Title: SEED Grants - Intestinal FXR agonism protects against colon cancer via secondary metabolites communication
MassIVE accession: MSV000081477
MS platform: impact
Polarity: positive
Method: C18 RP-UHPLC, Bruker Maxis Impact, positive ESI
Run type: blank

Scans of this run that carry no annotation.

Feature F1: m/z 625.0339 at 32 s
#Ion m/z  Intensity
622.0297  100
623.0327  35
540.0065  17
477.9897  6
541.0081  5
475.9945  5
393.9698  4
558.0151  4
455.9874  4
413.9763  3
415.9730  2
331.9581  2
559.0195  2
289.9483  1
478.9915  1
351.9626  1
352.9453  1
269.9380  1
457.9810  1

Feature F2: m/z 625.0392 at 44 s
#Ion m/z  Intensity
622.0292  100
623.0319  36
540.0052  16
477.9889  6
558.0172  4
475.9950  4
393.9690  4
455.9860  4
541.0077  3
413.9758  2
331.9558  2
415.9720  2
289.9417  2
478.9886  1
559.0148  1
287.9476  1
245.9372  1
351.9598  1
373.9682  1

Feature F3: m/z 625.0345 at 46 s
#Ion m/z  Intensity
622.0294  100
623.0312  35
540.0073  14
477.9900  6
558.0181  4
393.9702  4
541.0106  4
455.9831  3
475.9961  3
331.9547  3
413.9789  2
289.9449  2
351.9616  2
290.9286  2
415.9699  2
478.9965  1
559.0162  1
457.9819  1
245.9369  1
333.9516  1

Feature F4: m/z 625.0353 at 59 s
#Ion m/z  Intensity
622.0292  100
623.0315  33
540.0047  14
477.9903  7
558.0181  5
393.9696  4
475.9937  4
541.0065  4
455.9868  2
413.9793  2
331.9536  2
415.9767  2
351.9590  2
478.9822  1
457.9842  1
311.9439  1
559.0181  1

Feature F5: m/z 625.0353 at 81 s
#Ion m/z  Intensity
622.0287  100
623.0309  38
540.0049  14
477.9874  6
558.0135  5
393.9696  5
475.9912  4
541.0079  3
455.9869  3
413.9768  2
331.9528  2
415.9719  2
478.9873  1
289.9431  1
457.9833  1
559.0204  1
269.9370  1
291.9366  1
245.9384  1

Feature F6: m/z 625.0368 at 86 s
#Ion m/z  Intensity
622.0289  100
623.0323  36
540.0071  14
477.9883  6
393.9723  5
558.0141  4
541.0076  4
475.9948  4
455.9873  3
413.9788  3
331.9540  2
415.9714  2
351.9592  2
478.9915  2
289.9435  1
559.0206  1
291.9374  1
269.9379  1
456.9903  1

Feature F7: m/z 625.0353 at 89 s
#Ion m/z  Intensity
622.0293  100
623.0325  36
540.0060  15
477.9887  6
558.0154  5
541.0065  4
393.9721  4
475.9956  3
455.9857  3
413.9788  2
331.9536  2
415.9709  2
289.9446  2
457.9831  1
353.9558  1
478.9913  1
351.9608  1

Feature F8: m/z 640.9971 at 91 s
#Ion m/z  Intensity
602.0187  100
300.9528  34
215.9459  29
385.9843  29
505.2245  27
562.0017  27

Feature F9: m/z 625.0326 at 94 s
#Ion m/z  Intensity
622.0288  100
623.0318  31
540.0063  14
477.9905  5
558.0182  4
393.9692  4
541.0074  4
455.9875  3
475.9958  3
331.9542  2
413.9800  2
415.9712  2
289.9422  1
351.9598  1
457.9829  1

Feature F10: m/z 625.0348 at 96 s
#Ion m/z  Intensity
622.0293  100
623.0327  34
540.0068  14
477.9910  6
558.0178  5
393.9705  4
475.9928  4
541.0082  4
455.9859  3
331.9539  2
413.9775  2
415.9699  2
290.9276  1
478.9901  1
351.9622  1
289.9430  1
457.9865  1
245.9379  1

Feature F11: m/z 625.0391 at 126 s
#Ion m/z  Intensity
622.0291  100
623.0326  39
540.0075  14
477.9900  7
558.0153  5
541.0096  5
393.9714  4
475.9937  3
455.9883  3
413.9780  3
331.9514  2
351.9631  2
415.9734  2
457.9855  1
559.0226  1
290.9271  1
478.9925  1
289.9439  1
333.9486  1
395.9696  1
269.9370  1
352.9447  1

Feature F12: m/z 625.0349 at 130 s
#Ion m/z  Intensity
622.0288  100
623.0326  36
540.0057  14
477.9906  7
475.9951  4
558.0151  4
541.0108  4
393.9702  4
455.9887  3
413.9762  3
415.9696  2
331.9529  2
559.0192  2
267.9401  2
478.9925  1
289.9419  1
351.9612  1
333.9465  1
274.9324  1
329.9560  1
287.9476  1

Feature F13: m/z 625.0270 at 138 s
#Ion m/z  Intensity
622.0286  100
623.0322  34
540.0057  15
477.9887  6
558.0170  4
475.9937  4
541.0093  3
393.9736  3
415.9684  3
455.9873  3
413.9765  2
351.9599  1
291.9419  1
331.9532  1
457.9859  1
352.9492  1
478.9938  1
559.0196  1

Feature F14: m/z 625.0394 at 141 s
#Ion m/z  Intensity
622.0290  100
623.0330  33
540.0063  13
477.9895  4
558.0180  4
475.9948  3
455.9845  3
393.9702  3
541.0096  3
331.9534  3
415.9726  2
413.9788  2
559.0198  1
289.9451  1
351.9647  1
373.9662  1
478.9893  1

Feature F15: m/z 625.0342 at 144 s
#Ion m/z  Intensity
622.0291  100
623.0324  33
540.0067  12
477.9891  6
558.0170  5
541.0071  4
393.9691  3
415.9712  3
455.9881  3
475.9946  3
413.9783  2
331.9536  2
351.9614  2
478.9857  2
289.9441  1
559.0207  1
353.9559  1

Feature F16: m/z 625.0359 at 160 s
#Ion m/z  Intensity
622.0284  100
623.0323  35
540.0051  15
477.9906  6
558.0182  5
541.0073  4
455.9863  4
393.9692  4
475.9945  4
415.9733  2
413.9779  2
331.9568  2
478.9892  2
559.0162  2
457.9852  2
289.9435  1
351.9639  1
287.9461  1

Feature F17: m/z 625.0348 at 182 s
#Ion m/z  Intensity
622.0289  100
623.0321  34
540.0056  14
477.9894  5
558.0185  4
455.9887  4
475.9934  4
541.0081  4
393.9700  4
415.9744  3
331.9538  3
413.9774  2
351.9602  2
478.9930  2
559.0187  1
289.9470  1
291.9362  1
274.9351  1
267.9421  1
269.9345  1
290.9273  1
353.9564  1

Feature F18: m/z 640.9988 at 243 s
#Ion m/z  Intensity
602.0283  100
582.0161  43
318.8975  24
429.0646  23
522.0640  23
431.0356  22
338.9750  22
464.4215  21
205.0835  21
449.9466  20
599.9348  18
379.2101  18
462.1461  18
352.8810  17
394.9130  17
175.0443  17
542.9740  17
434.9489  16

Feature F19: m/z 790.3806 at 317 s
#Ion m/z  Intensity
409.1622  100
105.0702  66
387.1778  57
121.0656  35
129.0554  23
147.0647  16
388.1823  16
267.1222  13
410.1666  7
119.0538  5
389.1891  4
131.0735  4
143.0802  4
134.9917  4
120.0534  4
187.1498  4
334.1190  4
215.1270  4
290.0550  4
677.9892  4
622.3452  4
193.1307  3

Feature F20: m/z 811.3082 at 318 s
#Ion m/z  Intensity
425.1362  100
426.1351  28
427.1375  11
409.1643  10
425.2514  4
239.0824  3
247.1185  3
129.0959  3
130.0486  3
159.0935  3
274.9257  3
583.3278  3
695.8696  3
281.0329  3
671.9952  2
661.3650  2
187.0641  2
378.1301  2
590.2883  2
602.5416  2
748.1721  2
132.9860  2

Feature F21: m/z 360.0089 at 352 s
#Ion m/z  Intensity
185.0334  100
244.9376  99
223.0554  92
188.9718  81
318.9924  79
247.9341  77
143.0226  74
208.9670  69
162.0564  68
269.9396  68
188.9345  67
234.0583  61
313.9464  60
250.9923  59
276.9986  58
331.9587  58
245.9518  57
280.9067  57
270.9350  56
323.2230  55
263.2348  54
266.0690  54

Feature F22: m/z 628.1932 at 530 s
#Ion m/z  Intensity
355.0718  100
223.0634  48
225.0426  41
359.0304  39
299.0695  36
356.0696  27
300.0628  25
285.0138  23
303.0210  19
373.0796  18
286.0058  15
360.0286  14
301.0625  14
357.0715  13
281.0529  11
207.0321  11
268.9802  11
372.1043  11
371.0960  9
341.0120  9
224.0644  8
227.0219  8

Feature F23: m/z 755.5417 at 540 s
#Ion m/z  Intensity
175.1345  100
447.3006  73
331.2125  38
117.0905  37
389.2515  36
737.5005  35
621.4428  33
157.1221  33
505.3355  30
176.1344  29
735.4827  28
299.0507  24
481.6966  23
446.2795  23
564.3787  23
694.6953  22
327.9414  22
565.3736  22
357.0111  22
390.2557  21
506.3374  21
494.6926  21

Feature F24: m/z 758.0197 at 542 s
#Ion m/z  Intensity
758.0162  100
117.0884  12
679.4493  11
621.4463  10
506.3439  9
175.1298  9
619.5416  8
505.3332  8
493.2186  8
389.2497  7
157.1032  7
447.2900  7
616.9895  7
195.9660  6
181.0542  6
314.2043  6
579.9915  6
440.6769  6
563.3751  6
117.1134  6
621.6265  6
519.2580  5

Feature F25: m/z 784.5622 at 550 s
#Ion m/z  Intensity
563.3771  100
175.1320  96
447.2939  86
737.5034  56
157.1281  55
621.4359  50
117.0936  50
389.2594  49
505.3333  47
233.1766  46
390.2560  40
679.4582  35
191.0689  31
506.3687  30
331.2143  29
448.2977  28
185.1133  28
619.4061  26
115.0748  26
571.6025  26
611.6682  26
313.1999  24

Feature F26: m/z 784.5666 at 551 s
#Ion m/z  Intensity
389.2478  100
447.2885  96
621.4316  73
563.3679  59
331.2083  57
175.1338  50
505.3309  44
233.1794  41
679.4594  40
503.3115  38
313.1989  36
738.4852  35
157.1242  32
234.1805  31
157.1034  27
530.6441  27
677.4455  27
314.2011  27
390.2455  25
507.3481  25
190.8965  24
586.4097  23

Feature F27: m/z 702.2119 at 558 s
#Ion m/z  Intensity
355.0705  100
299.0623  80
359.0285  47
285.0114  45
356.0709  44
223.0649  31
341.0201  23
357.0662  21
373.0794  21
225.0436  20
300.0643  18
360.0249  18
281.0494  16
430.0981  13
167.0552  12
429.0929  12
372.1031  12
301.0584  12
303.0244  10
184.8876  10
305.0204  9
267.0157  9

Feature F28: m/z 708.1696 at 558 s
#Ion m/z  Intensity
708.1700  100
358.0780  11
356.0760  11
305.0128  10
223.0644  10
224.0665  8
285.0517  7
371.1041  7
373.1025  6
357.0741  6
189.0421  6
286.0104  5
310.7786  5
176.0621  5
532.6916  5
376.0639  5
408.7918  5
387.1602  5
411.7680  5
424.7223  5
239.8661  5
226.0652  4

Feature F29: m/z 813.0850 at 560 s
#Ion m/z  Intensity
233.1736  100
795.5454  65
563.3823  59
621.4243  51
117.0895  50
313.1958  47
389.2508  46
447.2946  42
175.1348  35
677.4390  30
331.2077  29
737.4937  29
679.4657  27
505.3268  26
738.5303  23
680.4515  23
622.4120  22
619.4004  21
796.5338  21
564.3806  20
284.8200  20
188.1520  18

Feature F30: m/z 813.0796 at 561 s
#Ion m/z  Intensity
389.2505  100
505.3376  86
621.4163  77
175.1302  69
447.2855  62
737.5026  59
233.1812  56
563.3818  51
371.2405  47
117.0928  41
157.1274  40
313.1976  39
284.8094  39
331.2089  39
622.4355  37
506.3549  34
215.1448  32
795.5568  32
679.4639  29
720.4864  27
118.0914  26
738.4989  25

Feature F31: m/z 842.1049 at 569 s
#Ion m/z  Intensity
389.2519  100
737.5046  86
175.1323  70
679.4491  66
621.4163  61
563.3731  57
447.2937  52
313.2034  48
505.3406  45
680.4669  44
738.5104  42
291.2145  40
190.8997  39
233.1770  34
795.5456  34
331.2138  34
622.4310  33
564.3917  27
507.3404  27
796.5606  25
117.0897  22
186.1314  22

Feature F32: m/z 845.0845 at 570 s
#Ion m/z  Intensity
845.0832  100
447.2927  12
737.5039  12
175.1341  12
621.4233  11
795.5333  9
505.3380  8
563.3770  8
680.4688  8
679.4630  6
793.5249  6
387.2366  6
115.0773  6
843.5707  5
506.3405  5
619.3892  5
796.5711  5
244.1713  5
233.1683  4
286.8409  4
255.1641  4
389.2461  4

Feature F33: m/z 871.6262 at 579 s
#Ion m/z  Intensity
117.0901  100
505.3390  83
679.4645  68
621.4206  68
389.2517  67
737.5087  66
795.5452  64
175.1359  61
563.3813  50
680.4652  44
447.2989  41
157.1232  36
233.1754  34
738.5237  31
503.3276  31
622.4306  31
853.5823  26
186.1259  25
445.2861  25
448.2924  23
331.2063  23
184.8917  22

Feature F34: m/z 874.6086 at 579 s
#Ion m/z  Intensity
874.6055  100
563.3790  41
679.4589  35
621.4133  31
680.4734  29
737.4981  29
447.2981  25
853.5841  22
505.3321  22
795.5384  19
389.2492  19
738.5016  19
564.3846  17
796.5455  15
331.2050  14
872.5987  12
445.2834  11
284.8115  10
197.1121  10
873.0695  10
313.1971  9
681.4612  9

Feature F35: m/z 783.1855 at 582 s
#Ion m/z  Intensity
781.1896  100
783.1892  82
284.8125  10
356.0772  9
357.0670  5
373.0953  5
287.0160  5
363.0205  5
358.0705  5
138.0600  4
283.2623  4
359.0269  4
301.0611  4
309.1592  4
361.0221  4
169.0579  4
229.1966  4
292.0285  3
781.3306  3
190.8975  3
175.1363  3
286.0105  3

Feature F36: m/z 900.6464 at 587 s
#Ion m/z  Intensity
679.4624  100
389.2515  90
737.5173  80
117.0925  73
795.5446  71
505.3342  70
621.4254  66
233.1738  57
563.3863  49
738.5108  44
447.2917  43
796.5365  41
175.1344  40
680.4740  39
115.0773  39
331.2139  32
157.1237  26
853.5968  26
564.3870  25
622.4219  25
186.1324  23
255.1579  23

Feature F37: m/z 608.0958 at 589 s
#Ion m/z  Intensity
505.3351  100
389.2509  100
447.2901  99
563.3877  80
313.1979  69
380.2442  68
331.2124  55
429.2868  42
409.2685  40
525.3597  38
448.2856  34
332.2192  31
496.8283  30
117.0906  30
467.8248  29
564.3925  27
525.8463  26
506.3306  26
305.0574  22
445.2786  22
410.2656  20
496.3292  20

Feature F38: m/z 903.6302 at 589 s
#Ion m/z  Intensity
903.6280  100
738.5114  20
389.2572  18
505.3380  15
621.4135  12
737.5096  10
679.4552  10
854.6221  10
448.3053  10
563.3706  9
796.5541  9
739.5159  9
117.0885  9
175.1325  8
331.2136  8
233.1691  8
390.2554  7
447.2990  7
564.3966  7
503.3239  6
283.1617  6
853.5707  6

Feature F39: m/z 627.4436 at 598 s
#Ion m/z  Intensity
447.2911  100
563.3773  55
621.4272  50
624.0330  45
409.2665  42
313.1988  39
389.2542  38
331.2083  28
505.3368  28
351.2316  25
622.4266  25
506.3379  24
438.7826  21
342.2189  19
467.8312  19
380.2435  19
438.2967  18
564.3878  18
554.3705  17
108.0858  16
467.3104  16
496.3586  16

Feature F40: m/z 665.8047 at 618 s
#Ion m/z  Intensity
447.2931  100
505.3346  98
563.3751  87
564.3727  70
621.4186  68
438.2981  61
389.2477  61
496.3292  56
409.2710  47
448.2967  47
136.0615  44
429.2791  43
175.1345  41
408.2578  40
157.1208  33
467.8136  32
284.8168  31
371.2417  30
554.3774  29
409.7704  28
351.2275  27
380.2482  27

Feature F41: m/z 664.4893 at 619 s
#Ion m/z  Intensity
563.3765  100
389.2452  97
447.2921  93
505.3342  82
136.0662  77
313.1957  47
409.2680  47
467.8132  46
438.2860  41
117.0919  41
380.2440  39
621.4156  34
496.8383  33
284.8143  31
175.1282  31
157.1256  28
175.0363  26
390.2573  26
516.8527  25
118.0914  25
467.3139  25
331.2119  24

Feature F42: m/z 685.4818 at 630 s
#Ion m/z  Intensity
447.2972  100
563.3754  100
117.0919  94
505.3390  93
621.4224  93
679.4585  90
233.1736  67
429.2883  62
409.7652  62
680.4707  59
409.2673  52
313.2043  46
389.2484  46
437.2847  45
438.7941  44
506.3330  44
190.9079  40
525.3617  39
467.3015  38
554.3719  37
175.0358  36
467.8101  34

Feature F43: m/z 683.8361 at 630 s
#Ion m/z  Intensity
389.2545  100
175.1319  93
679.4600  92
563.3791  84
447.2952  74
505.3433  64
409.7740  54
621.4142  49
409.2656  35
467.3193  35
496.3278  33
99.0817  29
175.0336  26
351.2273  26
525.3443  25
284.8082  24
438.2956  24
255.1643  23
622.4436  23
554.3829  22
379.2302  22
496.8250  22

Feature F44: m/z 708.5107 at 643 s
#Ion m/z  Intensity
607.3936  100
551.3295  83
495.2663  75
663.4557  58
706.4877  49
664.4594  35
552.3356  30
608.3937  28
706.1462  20
439.2108  20
706.8249  18
496.2689  16
609.4070  8
383.1411  6
226.0188  5
665.4763  4
389.2537  4
467.2984  4
132.9931  4
384.1399  4
226.9494  4
208.8887  4

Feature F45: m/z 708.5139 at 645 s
#Ion m/z  Intensity
607.3919  100
495.2669  92
551.3312  85
663.4538  41
552.3331  29
608.3984  27
496.2712  26
664.4574  25
439.2024  23
706.4890  11
665.4638  10
609.4099  8
706.8230  8
706.1603  5
553.3242  5
497.2759  4
551.4106  4
176.0682  4
708.5062  3
134.0168  3
252.8788  3
284.8236  3

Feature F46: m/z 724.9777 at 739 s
#Ion m/z  Intensity
701.9625  100
703.9609  54
683.9542  19
702.9644  13
711.9562  13
681.9495  10
685.9457  8
602.0270  8
582.0215  6
724.9787  5
637.9519  5
704.9657  4
562.0110  4
663.9411  4
713.9524  3
712.9606  3
684.9487  3
560.9948  2
622.0292  2
519.9995  2
661.9469  2
619.9481  2

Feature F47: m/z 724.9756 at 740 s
#Ion m/z  Intensity
701.9612  100
703.9573  49
683.9520  19
702.9623  17
711.9622  14
681.9531  14
582.0176  9
602.0208  7
713.9482  5
684.9566  5
685.9427  4
617.9500  4
724.9774  4
704.9583  4
661.9576  3
637.9534  3
619.9422  3
712.9528  3
705.9836  2
663.9543  2
664.9510  2
573.9271  2

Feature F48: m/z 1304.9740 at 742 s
#Ion m/z  Intensity
701.9615  100
703.9603  37
683.9537  19
1304.9701  15
702.9630  12
711.9616  10
685.9449  6
713.9559  4
704.9678  4
684.9680  4
712.9549  3
681.9519  2
376.8480  1
686.0162  1
702.1104  1
1255.0934  1
686.9571  1
509.7065  1
1193.9131  1
622.0379  1
233.8900  1
437.7145  1
